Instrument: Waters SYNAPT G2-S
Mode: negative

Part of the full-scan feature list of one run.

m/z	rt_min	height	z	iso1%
171.102	3.15	1.9e3	-	-
299.022	3.15	1.8e3	-	-
443.154	3.15	1.7e3	-	-
459.089	3.15	1.2e3	-	-
391.142	3.15	1.1e3	-	-
179.034	3.15	9.0e2	-	-
331.138	3.15	8.4e2	-	-
417.174	3.15	6.6e2	-	-
287.023	3.15	6.2e2	-	-
446.211	3.15	5.9e2	-	-
435.091	3.23	2.3e3	-	-
299.160	3.23	2.2e3	-	-
333.136	3.23	1.8e3	-	-
405.117	3.23	1.6e3	-	-
346.132	3.23	1.4e3	-	-
389.142	3.23	1.1e3	-	-
333.190	3.23	1.1e3	-	-
407.136	3.23	1.0e3	-	-
134.061	3.23	9.9e2	-	-
203.128	3.23	8.5e2	-	-
331.088	3.23	7.2e2	-	-
209.045	3.29	2.3e3	-	-
201.113	3.29	2.2e3	-	-
429.137	3.29	2.1e3	-	-
303.054	3.29	2.0e3	-	-
185.118	3.29	1.8e3	-	-
271.028	3.29	1.8e3	-	-
561.171	3.29	1.0e3	-	-
473.106	3.29	1.0e3	-	-
399.146	3.29	9.9e2	-	-
237.077	3.29	5.5e2	-	-
433.171	3.29	5.3e2	-	-
255.123	3.37	2.5e3	-	-
269.101	3.37	2.2e3	-	-
167.071	3.37	1.6e3	-	-
449.108	3.37	1.2e3	-	-
251.091	3.37	1.2e3	-	-
291.087	3.37	9.3e2	-	-
215.128	3.37	9.0e2	-	-
307.115	3.37	8.8e2	-	-
